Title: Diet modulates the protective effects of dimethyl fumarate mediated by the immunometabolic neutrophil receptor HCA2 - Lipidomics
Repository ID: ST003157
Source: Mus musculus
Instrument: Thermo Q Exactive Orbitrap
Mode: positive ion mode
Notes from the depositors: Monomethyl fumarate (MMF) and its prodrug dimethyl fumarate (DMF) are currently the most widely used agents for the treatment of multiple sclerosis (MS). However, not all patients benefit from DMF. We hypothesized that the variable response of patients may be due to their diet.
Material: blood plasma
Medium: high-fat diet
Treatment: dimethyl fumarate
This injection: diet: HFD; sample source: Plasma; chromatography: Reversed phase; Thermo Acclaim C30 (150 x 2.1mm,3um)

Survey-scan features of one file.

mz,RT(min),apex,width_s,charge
788.5463,7.01,3.4e5,11,1
1416.7560,7.04,1.8e6,10,1
1210.8120,7.04,1.4e6,12,1
1215.7667,7.04,1.2e6,10,1
719.8728,7.04,9.7e5,10,2
630.4459,7.04,7.0e5,14,1
1484.7432,7.04,6.4e5,10,1
1231.7414,7.04,5.7e5,11,1
521.3804,7.04,3.6e5,10,-
1501.7309,7.04,2.5e5,7,-
1252.8352,7.04,2.4e5,11,-
1012.5256,7.04,2.1e5,10,-
1394.7749,7.07,7.5e6,12,1
1389.8200,7.07,6.7e6,8,1
608.4640,7.07,2.8e6,14,1
678.5059,7.07,2.1e6,14,1
599.5021,7.07,7.2e5,11,1
944.5373,7.07,7.0e5,14,1
777.2005,7.07,5.5e5,16,1
1417.2573,7.07,5.2e5,8,-
1354.7819,7.07,5.0e5,12,1
820.5455,7.07,4.1e5,20,-
700.4884,7.07,3.9e5,16,-
748.5478,7.07,3.2e5,16,-
957.6602,7.07,3.1e5,18,2
1226.8045,7.07,2.6e5,16,1
531.4012,7.07,2.5e5,8,-
935.6458,7.07,2.3e5,22,2
881.5149,7.07,2.2e5,8,1
980.6331,7.07,1.8e5,18,2
753.8530,7.07,1.8e5,11,-
826.5341,7.11,8.2e6,15,1
876.5498,7.11,7.8e6,13,1
705.5521,7.11,4.3e6,11,1
798.5631,7.11,2.3e6,16,1
727.5343,7.11,1.2e6,11,-
894.5218,7.11,9.6e5,20,1
762.5275,7.11,5.2e5,16,3
1070.1484,7.11,5.2e5,11,2
842.5086,7.11,5.0e5,11,1
892.5243,7.11,3.9e5,11,1
743.5683,7.11,2.1e5,13,1
1134.7696,7.11,1.8e5,15,-
791.5271,7.15,2.4e6,15,1
874.5556,7.15,1.7e6,11,1
739.5128,7.15,1.0e6,13,1
494.5648,7.15,1.0e6,11,1
1424.0898,7.15,8.3e5,10,-
664.4668,7.15,8.0e5,11,1
445.3665,7.15,7.9e5,10,-
896.5350,7.15,7.0e5,15,1
683.5470,7.15,7.0e5,10,1
859.5143,7.15,6.9e5,15,1
808.5153,7.15,5.3e5,20,1
1527.0862,7.15,4.4e5,10,1
1503.0844,7.15,3.4e5,9,1
850.5349,7.15,2.0e5,18,1
1030.4978,7.15,1.9e5,16,-
1068.5420,7.15,1.9e5,13,-
927.5019,7.19,5.2e5,15,1
726.5032,7.19,5.1e5,21,1
719.5681,7.19,3.9e5,17,1
781.4969,7.19,3.4e5,13,1
995.4892,7.19,3.2e5,29,1
958.6200,7.19,2.9e5,18,-
913.6296,7.19,2.3e5,20,2
873.5318,7.19,2.2e5,11,-
1090.5221,7.19,1.9e5,11,-
704.5209,7.23,2.5e6,18,1
1169.7137,7.23,9.3e5,13,1
1430.8348,7.23,8.7e5,10,1
693.5267,7.23,7.7e5,12,1
634.4794,7.23,7.6e5,16,1
1452.8174,7.23,6.4e5,10,-
747.8499,7.23,5.8e5,17,3
366.3720,7.23,4.8e5,8,-
1191.6968,7.23,4.2e5,10,1
597.4866,7.23,4.1e5,10,1
647.5027,7.23,2.7e5,13,1
1063.4779,7.23,2.6e5,15,-
936.6093,7.23,2.3e5,25,-
1112.7561,7.23,2.2e5,17,2
1477.0689,7.23,1.8e5,10,-
776.5188,7.26,7.8e6,16,1
1153.7183,7.26,6.2e5,9,1
733.1735,7.26,5.1e5,22,3
1105.6959,7.26,4.7e5,9,1
1175.7012,7.26,3.3e5,8,-
1083.7130,7.26,3.1e5,10,1
729.5246,7.26,2.8e5,25,-
844.5057,7.29,1.4e6,11,1
719.1677,7.29,5.4e5,13,-
912.4981,7.29,3.1e5,19,-
792.4920,7.29,3.1e5,13,1
796.5831,7.29,2.7e5,11,-
1398.7971,7.29,2.4e5,20,1
1420.7883,7.29,1.9e5,11,-
829.6779,7.32,4.2e5,15,-
769.5554,7.35,6.9e5,12,-
718.4984,7.35,6.3e5,25,3
812.5207,7.35,4.4e5,11,-
858.5247,7.35,3.6e5,12,-
914.5947,7.35,3.3e5,13,2
803.6607,7.35,3.1e5,20,-
1091.2459,7.35,3.0e5,20,2
850.5929,7.35,2.6e5,34,-
760.5804,7.35,2.3e5,14,-
774.5628,7.38,5.5e6,14,1
796.5448,7.38,1.3e6,14,1
762.5047,7.38,6.7e5,10,1
1554.1019,7.38,4.2e5,9,-
1068.7321,7.38,3.8e5,19,2
719.5018,7.38,2.5e5,25,-
852.6594,7.38,2.2e5,9,-
920.5365,7.41,6.8e6,15,1
870.5207,7.41,6.3e6,15,1
1632.0935,7.41,4.0e6,10,1
630.4453,7.41,3.7e6,15,1
868.5224,7.41,2.4e6,13,1
830.4859,7.41,2.2e6,15,1
1682.1089,7.41,2.0e6,10,1
1660.1281,7.41,2.0e6,10,1
830.5020,7.41,1.7e6,15,-
887.5114,7.41,1.1e6,13,-
988.5238,7.41,1.0e6,15,1
937.5264,7.41,1.0e6,15,-
828.0450,7.41,7.2e5,8,-
1056.5135,7.41,7.0e5,15,1
830.4621,7.41,6.9e5,13,-
860.4899,7.41,6.7e5,15,1
853.0490,7.41,6.6e5,7,-
830.6744,7.41,6.5e5,15,-
889.6175,7.41,6.3e5,13,1
1006.4960,7.41,5.3e5,15,1
1606.0756,7.41,5.3e5,15,-
1411.0031,7.41,5.2e5,23,1
1650.0673,7.41,5.2e5,8,-
1700.0811,7.41,4.9e5,10,1
1268.3299,7.41,4.9e5,7,-
590.4795,7.41,4.8e5,15,-
1074.4827,7.41,4.7e5,10,-
704.4912,7.41,4.7e5,15,-
934.5532,7.41,4.0e5,15,1
1124.4980,7.41,3.8e5,16,-
1169.5184,7.41,3.8e5,13,-
1219.5318,7.41,3.4e5,10,-
871.0694,7.41,2.9e5,15,-
888.6216,7.41,2.4e5,10,-
1011.6959,7.41,2.1e5,12,-
590.4547,7.41,2.1e5,10,-
1046.4843,7.41,2.0e5,12,-
1610.1124,7.45,3.3e6,10,1
1561.0995,7.45,2.6e6,11,-
1582.0792,7.45,2.4e6,13,1
818.5079,7.45,2.0e6,15,1
1217.3156,7.45,1.1e6,10,2
777.5898,7.45,7.8e5,13,1
910.5069,7.45,7.3e5,15,1
1242.3250,7.45,5.8e5,8,2
839.5995,7.45,5.8e5,14,1
703.8227,7.45,5.7e5,22,3
803.0350,7.45,4.5e5,13,-
743.4596,7.45,4.0e5,13,-
764.5162,7.45,3.0e5,13,-
925.2691,7.45,2.8e5,7,-
727.5732,7.47,5.5e6,14,1
820.5067,7.47,2.2e6,15,1
749.5549,7.47,1.3e6,17,1
742.5361,7.47,1.2e6,14,1
429.3713,7.47,1.2e6,21,1
1532.0599,7.47,1.1e6,11,1
1510.0793,7.47,8.4e5,15,1
1046.7200,7.47,6.9e5,15,2
900.5561,7.47,6.6e5,14,-
768.4935,7.47,6.3e5,11,1
884.5359,7.47,4.9e5,15,1
1192.3079,7.47,4.2e5,11,2
787.6019,7.47,2.6e5,12,-
693.4441,7.47,2.5e5,9,-
810.5951,7.47,2.4e5,22,-
623.5018,7.52,2.0e6,13,1
938.5082,7.52,7.3e5,17,1
689.4810,7.52,5.5e5,20,-
445.3662,7.52,5.0e5,13,1
837.4942,7.52,3.9e5,23,-
573.4864,7.52,2.3e5,15,-
1474.8377,7.56,3.6e6,14,1
1496.8199,7.56,2.6e6,10,1
1491.8650,7.56,2.2e6,14,1
1024.7052,7.56,8.8e5,25,2
800.5772,7.56,7.9e5,26,1
738.6450,7.56,3.5e5,10,-
826.5337,7.60,4.1e6,12,-
1168.3023,7.60,4.9e5,7,2
848.5746,7.60,4.3e5,15,1
792.5513,7.63,9.8e6,14,1
846.5206,7.63,7.8e6,20,1
1534.0757,7.63,4.3e6,14,1
721.5835,7.63,3.5e6,14,1
880.5800,7.63,2.6e6,14,1
